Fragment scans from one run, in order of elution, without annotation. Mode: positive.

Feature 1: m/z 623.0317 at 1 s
289.9237 [4.95%]
331.9373 [9.78%]
351.9478 [5.08%]
393.9612 [14.60%]
413.9683 [12.20%]
415.9629 [12.04%]
455.9803 [13.89%]
457.9755 [4.95%]
475.9872 [16.42%]
477.9820 [30.66%]
540.0024 [79.73%]
541.0049 [9.03%]
558.0147 [25.53%]
623.0318 [100.00%]

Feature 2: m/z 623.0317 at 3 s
289.9245 [4.80%]
331.9399 [9.08%]
351.9467 [6.83%]
393.9601 [19.37%]
413.9670 [13.63%]
415.9634 [12.77%]
455.9793 [14.28%]
457.9766 [6.20%]
475.9878 [18.83%]
477.9838 [34.81%]
540.0029 [86.93%]
541.0056 [9.82%]
558.0132 [30.77%]
623.0315 [100.00%]

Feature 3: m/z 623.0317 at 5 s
289.9242 [4.93%]
331.9390 [8.93%]
351.9468 [7.64%]
353.9443 [5.41%]
393.9607 [18.58%]
413.9665 [10.39%]
415.9629 [11.80%]
455.9789 [15.78%]
475.9875 [20.95%]
477.9832 [36.52%]
540.0027 [83.22%]
541.0048 [9.92%]
558.0141 [30.69%]
623.0317 [100.00%]

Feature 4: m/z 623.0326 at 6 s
289.9251 [5.34%]
331.9402 [8.11%]
351.9460 [7.33%]
353.9418 [4.86%]
393.9602 [19.04%]
413.9684 [11.46%]
415.9635 [13.39%]
455.9799 [16.79%]
475.9866 [19.78%]
477.9822 [34.03%]
540.0023 [90.51%]
541.0064 [9.59%]
558.0142 [33.50%]
623.0322 [100.00%]

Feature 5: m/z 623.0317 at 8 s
289.9229 [5.02%]
331.9399 [10.68%]
351.9472 [7.68%]
393.9590 [18.63%]
413.9661 [12.51%]
415.9623 [13.75%]
455.9787 [16.34%]
457.9759 [6.24%]
475.9861 [19.46%]
477.9829 [34.85%]
540.0027 [84.53%]
541.0043 [10.58%]
558.0130 [30.06%]
623.0319 [100.00%]

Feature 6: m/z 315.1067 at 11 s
98.9295 [19.38%]
104.9904 [24.48%]
105.9924 [2.72%]
116.9454 [8.79%]
134.9589 [2.91%]
149.0249 [100.00%]
150.0255 [10.59%]
152.9702 [3.38%]
180.9857 [2.69%]
194.9686 [5.94%]
212.9842 [4.46%]
274.9535 [2.31%]
289.0527 [2.53%]
292.9669 [12.01%]

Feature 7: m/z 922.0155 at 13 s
96.8766 [16.33%]
112.8536 [69.48%]
114.8520 [28.83%]
130.0471 [14.23%]
147.0770 [25.07%]
169.0627 [11.20%]
191.0478 [100.00%]
192.0498 [14.23%]
207.0234 [59.03%]
324.9497 [11.08%]
331.1292 [13.00%]
365.0936 [14.98%]
527.1526 [13.93%]
689.2119 [36.08%]

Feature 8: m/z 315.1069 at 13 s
80.8989 [80.22%]
82.8959 [32.10%]
112.8536 [15.73%]
138.8707 [12.46%]
140.8681 [15.88%]
164.8968 [100.00%]
169.0637 [26.12%]
180.8742 [12.19%]
186.8817 [5.50%]
196.8427 [20.89%]
197.0763 [6.68%]
198.8346 [9.12%]
199.9630 [8.91%]
254.9182 [8.36%]

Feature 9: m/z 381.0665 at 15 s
80.8984 [9.98%]
96.8752 [11.29%]
112.8546 [22.77%]
162.0164 [100.00%]
164.8976 [19.08%]
173.9827 [18.88%]
184.9492 [15.58%]
191.0476 [47.07%]
193.9936 [27.71%]
207.0233 [19.87%]
213.9784 [14.88%]
261.0203 [9.70%]
307.0118 [10.77%]
379.1079 [13.76%]

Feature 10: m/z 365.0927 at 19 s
156.0461 [2.73%]
176.0351 [100.00%]
177.0394 [5.97%]
185.0130 [6.47%]
191.0480 [2.11%]
192.0117 [3.99%]
193.9935 [10.55%]
203.0252 [25.76%]
209.9740 [3.37%]
233.0646 [2.04%]
234.0031 [2.81%]
234.0609 [33.01%]
365.0925 [21.46%]

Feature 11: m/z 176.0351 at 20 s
70.0130 [100.00%]
86.9425 [6.00%]
88.0286 [4.96%]
102.0103 [7.46%]
116.0303 [13.33%]
130.0269 [6.49%]
130.0604 [32.45%]
132.0066 [8.86%]
141.0654 [12.07%]
158.0602 [9.14%]
176.0325 [15.98%]

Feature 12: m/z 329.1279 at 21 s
86.0489 [44.63%]
125.0323 [3.97%]
132.0639 [61.43%]
149.0240 [8.58%]
153.0665 [4.47%]
155.0468 [14.03%]
166.0281 [27.44%]
176.0351 [100.00%]
177.0357 [6.29%]
183.0461 [14.75%]
195.0488 [8.53%]
198.9671 [10.34%]
199.0792 [9.30%]
200.0752 [6.27%]

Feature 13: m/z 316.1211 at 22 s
86.0489 [71.83%]
87.0519 [6.62%]
132.0644 [100.00%]
133.0688 [5.76%]
142.9957 [16.24%]
154.0488 [9.31%]
157.0645 [10.27%]
166.0272 [9.51%]
185.0626 [48.90%]
196.0670 [21.78%]
201.0344 [14.25%]
202.0417 [16.97%]
236.1060 [7.75%]
316.1228 [42.87%]

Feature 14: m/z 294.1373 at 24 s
86.0485 [10.99%]
86.9841 [9.44%]
87.9921 [13.13%]
96.9834 [7.43%]
98.0522 [5.92%]
111.9978 [7.26%]
128.0677 [12.85%]
143.0212 [10.30%]
161.0357 [21.84%]
212.1025 [29.39%]
230.1154 [100.00%]
231.1176 [9.28%]
258.1133 [39.09%]
276.1245 [20.13%]

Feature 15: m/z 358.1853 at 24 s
70.0131 [5.52%]
83.9963 [20.69%]
84.0326 [5.62%]
86.0489 [45.61%]
116.0295 [91.94%]
129.0635 [6.49%]
130.0478 [9.20%]
132.0642 [56.25%]
147.0773 [11.63%]
181.0666 [22.41%]
183.0822 [7.13%]
209.0656 [19.37%]
227.0788 [100.00%]
228.0824 [12.24%]

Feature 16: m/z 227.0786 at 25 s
70.0134 [50.24%]
83.9964 [100.00%]
84.0326 [7.31%]
110.0292 [11.06%]
116.0295 [71.24%]
125.0325 [7.28%]
138.9943 [9.80%]
149.0360 [4.86%]
154.0395 [6.91%]
181.0686 [12.65%]
181.1029 [4.46%]
209.0651 [4.27%]
209.1026 [4.48%]
227.0803 [5.30%]

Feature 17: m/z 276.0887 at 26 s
83.9964 [14.39%]
84.0323 [8.59%]
95.9995 [20.61%]
96.9837 [4.82%]
98.0150 [14.44%]
108.9865 [7.54%]
126.0160 [29.20%]
129.0622 [4.37%]
130.0464 [5.04%]
138.0179 [100.00%]
139.0212 [9.13%]
144.0299 [47.71%]
145.0338 [6.25%]
230.1165 [5.76%]

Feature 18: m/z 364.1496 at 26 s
70.0136 [17.40%]
83.9956 [10.35%]
86.0490 [10.00%]
110.0289 [67.38%]
156.0431 [100.00%]
164.0742 [13.60%]
181.0675 [79.15%]
191.0516 [9.03%]
209.0671 [19.38%]
212.1029 [11.04%]
221.0785 [18.18%]
230.1165 [20.54%]
281.1317 [21.85%]
364.1504 [28.91%]

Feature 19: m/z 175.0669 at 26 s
80.0001 [3.26%]
80.9958 [6.45%]
104.0057 [3.96%]
107.0171 [13.79%]
108.0252 [25.27%]
121.0360 [14.88%]
125.0321 [17.15%]
131.0223 [29.17%]
132.0205 [3.25%]
133.0260 [14.86%]
148.0517 [28.49%]
149.0551 [3.98%]
158.0376 [23.39%]
175.0672 [100.00%]

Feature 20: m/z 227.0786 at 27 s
70.0135 [43.60%]
83.9959 [100.00%]
84.0344 [2.56%]
84.9998 [3.41%]
86.0473 [2.66%]
98.0176 [2.78%]
110.0281 [6.36%]
116.0302 [60.35%]
120.0410 [5.37%]
125.0325 [9.84%]
138.9946 [9.16%]
181.0686 [14.70%]
209.0654 [5.08%]
227.0771 [3.31%]

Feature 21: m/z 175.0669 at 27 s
80.0006 [3.76%]
80.9961 [5.67%]
84.0328 [3.32%]
107.0184 [11.25%]
108.0249 [24.05%]
121.0359 [18.62%]
125.0316 [20.18%]
131.0221 [23.40%]
132.0074 [3.81%]
133.0251 [15.92%]
146.0326 [5.01%]
148.0515 [30.54%]
158.0372 [22.95%]
175.0667 [100.00%]

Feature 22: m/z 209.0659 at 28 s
91.0077 [11.76%]
92.0034 [5.47%]
94.0191 [19.97%]
104.0054 [5.57%]
117.0164 [4.93%]
118.0242 [55.91%]
120.0042 [47.73%]
128.0105 [6.74%]
132.0062 [26.64%]
136.0379 [17.08%]
146.0243 [100.00%]
147.0279 [10.83%]
150.0204 [4.33%]
174.0243 [18.60%]

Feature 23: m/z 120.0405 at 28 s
76.9889 [7.87%]
91.0071 [45.73%]
93.0137 [3.03%]
95.0030 [5.30%]
102.0019 [7.63%]
103.0103 [100.00%]
104.0129 [11.16%]
105.0008 [25.34%]
117.0158 [4.90%]
118.0249 [11.07%]
120.0405 [6.44%]

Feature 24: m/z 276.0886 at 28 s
83.9964 [10.13%]
84.0326 [5.37%]
95.9990 [16.03%]
96.9835 [10.91%]
98.0152 [15.23%]
98.9305 [4.52%]
108.9866 [10.08%]
110.0293 [4.13%]
126.0157 [24.18%]
127.0009 [5.84%]
129.0654 [3.58%]
138.0183 [100.00%]
139.0215 [3.58%]
144.0297 [57.28%]

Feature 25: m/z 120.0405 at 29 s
76.9885 [19.74%]
80.0008 [2.30%]
80.9855 [6.34%]
91.0081 [56.20%]
92.0112 [8.45%]
93.0240 [4.72%]
95.0028 [5.41%]
102.0031 [8.72%]
103.0100 [100.00%]
104.0134 [20.74%]
105.0026 [22.73%]
117.0148 [6.76%]
118.0241 [10.75%]
120.0397 [15.44%]

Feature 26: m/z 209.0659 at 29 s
91.0076 [12.94%]
92.0034 [7.27%]
94.0194 [18.75%]
104.0061 [5.36%]
117.0161 [5.44%]
118.0243 [56.30%]
120.0040 [48.24%]
128.0107 [7.59%]
132.0064 [27.66%]
136.0384 [17.74%]
146.0245 [100.00%]
147.0279 [8.18%]
150.0203 [4.03%]
174.0242 [16.82%]

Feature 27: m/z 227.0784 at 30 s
70.0128 [38.75%]
83.9962 [100.00%]
84.9994 [4.44%]
86.0465 [3.06%]
95.0127 [3.09%]
97.0316 [3.16%]
110.0261 [3.04%]
116.0293 [51.61%]
120.0412 [10.86%]
125.0313 [13.26%]
149.0382 [3.02%]
153.0705 [3.34%]
181.0683 [19.23%]
209.0674 [3.04%]

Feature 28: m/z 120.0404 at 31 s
64.9835 [4.75%]
76.9892 [17.33%]
77.9964 [6.49%]
80.9836 [5.99%]
80.9956 [4.25%]
91.0079 [46.00%]
93.0135 [3.25%]
95.0033 [4.25%]
102.0022 [13.67%]
103.0104 [100.00%]
104.0151 [7.54%]
105.0013 [26.98%]
118.0225 [9.42%]
120.0414 [8.87%]

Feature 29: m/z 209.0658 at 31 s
91.0075 [13.18%]
92.0036 [6.34%]
94.0189 [19.98%]
104.0062 [5.52%]
117.0173 [5.46%]
118.0247 [60.16%]
120.0041 [52.49%]
128.0107 [7.91%]
132.0061 [29.25%]
136.0385 [19.65%]
146.0247 [100.00%]
147.0276 [7.73%]
150.0188 [4.00%]
174.0246 [17.31%]

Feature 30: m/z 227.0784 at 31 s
70.0130 [45.90%]
71.0146 [2.82%]
83.9962 [100.00%]
84.9998 [5.03%]
86.0484 [5.44%]
110.0292 [3.15%]
116.0299 [62.79%]
117.0329 [3.12%]
120.0404 [8.61%]
125.0317 [30.44%]
153.0674 [7.59%]
181.0673 [64.79%]
182.0716 [3.37%]
209.0672 [9.40%]

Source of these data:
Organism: Photobacterium galatheae
Instrument: impact HD
Setting: growth temperature 28 C
Extract: water
Strain: DSM 100496
Medium: DSMZ medium 535
Study: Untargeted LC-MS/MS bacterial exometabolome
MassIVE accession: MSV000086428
